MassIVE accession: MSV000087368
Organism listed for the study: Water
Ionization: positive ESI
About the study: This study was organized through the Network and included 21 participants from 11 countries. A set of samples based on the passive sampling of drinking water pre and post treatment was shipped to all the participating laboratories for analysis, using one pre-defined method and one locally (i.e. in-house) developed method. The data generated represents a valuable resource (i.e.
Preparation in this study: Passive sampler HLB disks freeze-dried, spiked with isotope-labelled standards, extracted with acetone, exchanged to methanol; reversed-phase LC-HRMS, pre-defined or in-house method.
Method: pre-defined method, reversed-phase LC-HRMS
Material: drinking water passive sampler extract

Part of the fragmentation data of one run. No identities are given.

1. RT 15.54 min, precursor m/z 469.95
[
peak 461.1731 30
peak 460.1848 30
peak 459.1886 100
peak 455.3222 60
peak 448.2684 36
peak 443.2033 78
peak 441.3051 46
peak 180.8913 43
peak 164.9191 77
peak 89.0584 28
]

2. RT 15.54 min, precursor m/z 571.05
[
peak 547.2439 45
peak 547.2340 79
peak 547.2275 45
peak 531.2643 100
peak 531.2546 65
peak 531.2449 47
peak 519.1678 38
peak 164.9173 52
peak 133.0886 38
peak 133.0821 66
]

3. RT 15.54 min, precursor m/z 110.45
[
peak 93.0446 11
peak 93.0419 11
peak 80.9722 23
peak 77.0371 9
peak 67.0532 10
peak 65.0362 10
peak 62.9264 24
peak 59.0730 22
peak 58.0642 100
peak 55.0535 10
]

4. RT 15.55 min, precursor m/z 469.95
[
peak 459.1765 100
peak 455.3222 26
peak 451.2247 21
peak 448.2714 29
peak 443.2063 73
peak 441.8036 21
peak 441.3110 23
peak 441.2933 32
peak 180.8950 22
peak 164.9191 78
]

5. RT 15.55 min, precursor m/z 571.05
[
peak 563.2104 29
peak 548.2361 28
peak 547.2242 100
peak 535.2354 40
peak 532.2516 25
peak 531.2578 97
peak 519.1678 28
peak 306.8469 36
peak 180.8950 30
peak 164.9209 69
]

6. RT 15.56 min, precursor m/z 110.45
[
peak 93.0432 13
peak 80.9722 19
peak 79.0535 7
peak 77.0371 8
peak 67.0532 8
peak 65.0362 8
peak 62.9275 24
peak 59.0708 23
peak 58.0642 100
peak 55.0535 10
]

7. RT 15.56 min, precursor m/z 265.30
[
peak 256.2994 7
peak 256.2949 10
peak 256.2679 11
peak 256.2634 14
peak 105.0673 6
peak 98.9835 100
peak 81.0683 6
peak 71.0848 10
peak 57.0705 10
peak 57.0662 9
]

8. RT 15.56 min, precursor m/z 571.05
[
peak 555.3157 23
peak 547.2306 74
peak 535.2288 46
peak 532.2709 28
peak 531.2609 100
peak 519.1773 30
peak 441.8035 23
peak 328.8400 24
peak 306.8492 29
peak 164.9209 44
]

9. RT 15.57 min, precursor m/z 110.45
[
peak 93.0446 11
peak 91.0527 7
peak 80.9710 18
peak 77.0371 8
peak 65.0373 8
peak 62.9275 30
peak 59.0730 26
peak 59.0708 24
peak 58.0642 100
peak 55.0525 9
]

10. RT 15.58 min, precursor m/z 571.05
[
peak 563.2069 30
peak 549.2291 28
peak 548.2195 36
peak 547.2274 100
peak 535.2352 39
peak 531.2577 86
peak 519.1773 38
peak 441.8094 28
peak 164.9209 72
peak 133.0821 42
]

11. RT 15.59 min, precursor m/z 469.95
[
peak 459.1796 100
peak 451.3649 46
peak 448.2744 46
peak 444.2147 36
peak 443.2034 64
peak 441.3051 33
peak 164.9155 82
peak 133.0837 41
peak 89.0571 56
peak 71.0836 49
]

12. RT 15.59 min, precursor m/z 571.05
[
peak 549.2227 36
peak 548.2296 46
peak 547.2341 100
peak 535.2419 41
peak 535.2224 55
peak 532.2549 43
peak 531.2546 95
peak 519.1903 36
peak 306.8493 38
peak 164.9173 80
]

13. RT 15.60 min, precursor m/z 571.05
[
peak 555.3192 36
peak 549.2325 37
peak 548.2394 38
peak 547.2275 100
peak 535.2354 65
peak 532.2582 45
peak 531.2514 94
peak 519.1775 40
peak 180.8913 34
peak 164.9173 82
]

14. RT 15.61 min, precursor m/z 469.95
[
peak 461.1759 25
peak 459.1793 100
peak 455.3100 33
peak 451.2155 25
peak 448.2741 26
peak 443.2031 64
peak 441.2901 39
peak 328.8475 30
peak 180.8912 25
peak 164.9208 88
]

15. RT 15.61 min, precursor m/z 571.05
[
peak 547.2338 100
peak 535.2351 46
peak 532.2546 48
peak 531.2511 83
peak 519.1772 54
peak 455.3310 36
peak 180.8930 35
peak 164.9190 69
peak 133.0820 35
peak 89.0571 46
]

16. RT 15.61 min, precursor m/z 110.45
[
peak 93.0432 10
peak 80.9722 11
peak 77.0370 10
peak 67.0520 10
peak 65.0362 9
peak 64.9264 8
peak 62.9275 33
peak 59.0708 28
peak 58.0642 100
peak 55.0524 10
]

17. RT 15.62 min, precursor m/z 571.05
[
peak 563.2101 34
peak 547.2338 76
peak 535.2383 42
peak 532.2546 34
peak 531.2737 72
peak 531.2511 73
peak 531.2317 35
peak 519.1772 36
peak 517.3715 54
peak 164.9208 100
]

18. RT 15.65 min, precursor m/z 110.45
[
peak 93.0433 11
peak 91.0527 7
peak 80.9722 11
peak 77.0371 10
peak 67.0532 9
peak 64.9253 9
peak 62.9286 29
peak 59.0719 27
peak 58.0642 100
peak 55.0535 10
]

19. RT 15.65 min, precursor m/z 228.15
[
peak 107.0856 63
peak 93.0663 100
peak 91.0527 93
peak 83.0469 57
peak 81.0695 64
peak 79.0511 56
peak 77.0371 92
peak 67.0532 64
peak 57.0684 88
peak 55.0525 90
]

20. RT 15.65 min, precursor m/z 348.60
[
peak 335.1811 35
peak 335.1708 30
peak 210.1172 37
peak 210.1111 43
peak 165.0453 100
peak 164.9245 28
peak 164.9173 32
peak 98.9835 49
peak 98.9807 43
peak 95.0841 28
]

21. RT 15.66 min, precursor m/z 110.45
[
peak 93.0433 12
peak 80.9722 13
peak 79.0536 9
peak 77.0371 10
peak 67.0532 10
peak 64.9265 9
peak 62.9275 34
peak 59.0719 30
peak 58.0642 100
peak 55.0525 18
]

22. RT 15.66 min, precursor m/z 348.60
[
peak 335.1785 51
peak 210.1049 35
peak 203.0534 32
peak 165.0471 100
peak 165.0435 81
peak 164.9191 26
peak 164.9155 26
peak 98.9821 29
peak 98.9793 26
peak 98.9779 26
]

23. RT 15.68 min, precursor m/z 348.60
[
peak 335.1788 32
peak 335.1736 24
peak 330.3338 34
peak 326.9593 22
peak 210.1092 40
peak 203.0556 25
peak 165.0491 65
peak 165.0455 100
peak 164.9193 37
peak 164.9156 22
]

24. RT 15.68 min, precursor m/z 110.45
[
peak 93.0434 9
peak 80.9723 13
peak 77.0371 11
peak 67.0544 8
peak 65.0363 9
peak 64.9265 8
peak 62.9287 25
peak 59.0720 26
peak 58.0643 100
peak 55.0515 10
]

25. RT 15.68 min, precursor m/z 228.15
[
peak 93.0691 88
peak 93.0664 78
peak 91.0541 61
peak 91.0514 59
peak 79.0536 65
peak 79.0511 63
peak 77.0359 100
peak 57.0695 95
peak 55.0546 63
peak 55.0515 58
]

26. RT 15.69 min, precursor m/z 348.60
[
peak 335.1839 36
peak 335.1762 33
peak 330.3364 32
peak 330.3287 32
peak 210.1092 59
peak 203.0536 40
peak 165.0491 90
peak 165.0455 100
peak 165.0383 40
peak 98.9850 27
]

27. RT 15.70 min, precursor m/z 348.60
[
peak 335.1813 30
peak 335.1710 30
peak 330.3414 25
peak 330.3363 23
peak 210.1133 62
peak 210.1071 100
peak 203.0536 37
peak 165.0455 89
peak 164.9174 27
peak 98.9822 22
]

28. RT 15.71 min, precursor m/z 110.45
[
peak 93.0433 12
peak 80.9710 12
peak 79.0524 10
peak 77.0371 13
peak 67.0532 14
peak 65.0374 10
peak 62.9265 28
peak 59.0720 26
peak 58.0643 100
peak 55.0525 18
]

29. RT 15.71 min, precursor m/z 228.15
[
peak 111.0409 53
peak 93.0691 100
peak 91.0541 62
peak 83.0483 52
peak 79.0549 61
peak 79.0524 61
peak 77.0371 71
peak 57.0705 60
peak 57.0684 88
peak 55.0525 73
]

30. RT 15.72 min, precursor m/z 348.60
[
peak 335.1761 14
peak 330.3388 16
peak 330.3337 11
peak 327.0760 11
peak 210.1092 100
peak 192.1013 16
peak 192.0974 25
peak 165.0436 30
peak 164.9174 14
peak 98.9822 12
]

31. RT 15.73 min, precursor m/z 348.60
[
peak 335.1761 6
peak 330.3337 6
peak 211.1135 10
peak 211.1095 6
peak 210.1092 100
peak 192.1013 16
peak 192.0974 29
peak 165.0454 12
peak 164.9228 5
peak 98.9850 7
]

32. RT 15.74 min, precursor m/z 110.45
[
peak 93.0434 10
peak 91.0527 9
peak 80.9710 12
peak 77.0359 9
peak 67.0521 9
peak 65.0374 9
peak 62.9276 27
peak 59.0709 26
peak 58.0643 100
peak 55.0536 16
]

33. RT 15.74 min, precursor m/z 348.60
[
peak 335.1813 5
peak 211.1136 10
peak 211.1075 6
peak 210.1092 100
peak 192.0974 18
peak 165.0491 7
peak 165.0455 7
peak 165.0419 5
peak 98.9822 6
]

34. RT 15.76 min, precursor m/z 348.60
[
peak 211.1156 8
peak 211.1115 9
peak 210.1092 100
peak 192.0974 21
peak 165.0491 4
peak 165.0455 6
peak 98.9850 5
peak 98.9822 6
]

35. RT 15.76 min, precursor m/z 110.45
[
peak 93.0419 11
peak 80.9735 14
peak 79.0511 12
peak 77.0371 14
peak 65.0374 11
peak 62.9286 33
peak 59.0730 26
peak 59.0709 26
peak 58.0642 100
peak 55.0535 20
]

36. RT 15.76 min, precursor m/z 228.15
[
peak 109.0997 56
peak 93.0676 89
peak 91.0527 58
peak 79.0523 63
peak 77.0396 84
peak 77.0371 100
peak 57.0705 68
peak 57.0673 86
peak 55.0546 84
peak 55.0525 98
]

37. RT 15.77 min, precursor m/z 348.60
[
peak 211.1134 9
peak 210.1111 100
peak 192.0992 16
peak 192.0953 14
]

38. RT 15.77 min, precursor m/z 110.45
[
peak 93.0446 10
peak 80.9722 11
peak 79.0523 10
peak 77.0371 13
peak 67.0520 11
peak 65.0374 12
peak 62.9286 31
peak 59.0719 25
peak 58.0642 100
peak 55.0525 22
]

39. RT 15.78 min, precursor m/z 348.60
[
peak 211.1134 8
peak 210.1090 100
peak 192.0972 14
]

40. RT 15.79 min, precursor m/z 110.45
[
peak 93.0419 10
peak 80.9710 13
peak 79.0523 13
peak 77.0371 13
peak 67.0532 11
peak 65.0374 12
peak 62.9275 30
peak 59.0719 31
peak 58.0642 100
peak 55.0535 26
]

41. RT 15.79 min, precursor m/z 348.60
[
peak 211.1114 6
peak 210.1090 100
peak 192.0973 17
]

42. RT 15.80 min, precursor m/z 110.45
[
peak 93.0433 14
peak 91.0527 12
peak 80.9723 13
peak 79.0523 13
peak 67.0532 13
peak 65.0374 15
peak 62.9275 32
peak 59.0719 28
peak 58.0642 100
peak 55.0535 25
]

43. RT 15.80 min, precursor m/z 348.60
[
peak 211.1195 5
peak 211.1134 6
peak 211.1093 5
peak 210.1090 100
peak 192.0992 15
]

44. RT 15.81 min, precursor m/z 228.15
[
peak 95.0855 51
peak 93.0677 77
peak 91.0540 61
peak 91.0514 59
peak 81.0696 55
peak 79.0536 61
peak 77.0371 100
peak 67.0544 56
peak 57.0694 89
peak 55.0535 69
]

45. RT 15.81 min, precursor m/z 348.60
[
peak 211.1134 9
peak 211.1073 5
peak 210.1091 100
peak 192.0973 17
]

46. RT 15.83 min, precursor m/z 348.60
[
peak 211.1134 8
peak 211.1073 5
peak 210.1091 100
peak 192.1070 4
peak 192.0992 16
]

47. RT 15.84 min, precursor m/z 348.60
[
peak 211.1113 9
peak 210.1090 100
peak 192.0992 19
]

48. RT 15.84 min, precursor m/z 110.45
[
peak 93.0433 12
peak 91.0513 12
peak 80.9722 13
peak 77.0371 14
peak 67.0532 15
peak 65.0374 12
peak 62.9275 35
peak 59.0719 32
peak 58.0642 100
peak 55.0535 18
]

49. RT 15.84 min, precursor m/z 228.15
[
peak 111.0423 55
peak 105.0702 50
peak 95.0841 56
peak 93.0690 84
peak 91.0513 61
peak 79.0523 55
peak 77.0383 84
peak 77.0359 53
peak 57.0684 96
peak 55.0535 100
]

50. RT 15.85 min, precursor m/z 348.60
[
peak 211.1195 6
peak 211.1134 6
peak 211.1093 8
peak 210.1090 100
peak 192.0992 18
peak 192.0953 18
]

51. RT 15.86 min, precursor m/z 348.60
[
peak 211.1196 5
peak 211.1114 7
peak 210.1111 100
peak 203.0515 4
peak 192.0973 21
]

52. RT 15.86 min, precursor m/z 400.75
[
peak 399.1791 26
peak 395.3375 22
peak 395.3319 24
peak 395.3263 20
peak 394.3389 49
peak 394.3277 100
peak 394.3221 63
peak 164.9300 24
peak 164.9210 46
peak 164.9174 67
]

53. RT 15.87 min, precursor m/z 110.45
[
peak 93.0433 9
peak 80.9735 10
peak 77.0371 11
peak 67.0521 7
peak 65.0374 9
peak 64.9253 8
peak 62.9275 30
peak 59.0720 27
peak 58.0642 100
peak 55.0535 16
]

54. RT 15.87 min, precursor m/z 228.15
[
peak 224.1255 64
peak 107.0828 49
peak 105.0673 53
peak 95.0842 54
peak 93.0690 100
peak 91.0527 80
peak 77.0396 55
peak 77.0371 80
peak 57.0694 59
peak 55.0525 90
]

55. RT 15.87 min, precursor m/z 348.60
[
peak 330.3311 5
peak 211.1134 13
peak 211.1073 9
peak 210.1091 100
peak 193.0967 6
peak 192.1012 18
peak 192.0973 22
peak 165.0508 5
peak 165.0454 8
peak 164.9174 6
]

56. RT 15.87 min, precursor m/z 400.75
[
peak 399.1819 29
peak 395.3375 23
peak 395.3291 20
peak 394.3416 40
peak 394.3333 100
peak 394.3249 69
peak 186.9106 21
peak 164.9228 35
peak 164.9192 41
peak 164.9138 24
]

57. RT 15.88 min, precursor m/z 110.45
[
peak 93.0433 10
peak 80.9723 13
peak 80.9698 9
peak 77.0384 12
peak 67.0532 9
peak 64.9265 8
peak 62.9276 25
peak 59.0720 24
peak 58.0643 100
peak 55.0535 14
]

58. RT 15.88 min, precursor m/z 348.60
[
peak 330.3337 11
peak 211.1155 10
peak 211.1115 11
peak 210.1091 100
peak 203.0515 8
peak 192.1012 21
peak 192.0934 13
peak 165.0508 12
peak 165.0436 12
peak 164.9210 7
]

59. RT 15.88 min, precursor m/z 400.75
[
peak 399.1876 18
peak 399.1736 19
peak 395.3348 23
peak 395.3236 20
peak 394.3418 40
peak 394.3278 100
peak 327.0709 15
peak 164.9264 19
peak 164.9228 30
peak 164.9174 35
]

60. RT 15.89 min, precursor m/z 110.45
[
peak 93.0433 11
peak 80.9710 12
peak 77.0371 12
peak 67.0532 10
peak 65.0385 8
peak 65.0363 8
peak 62.9287 24
peak 59.0720 24
peak 58.0643 100
peak 55.0535 14
]
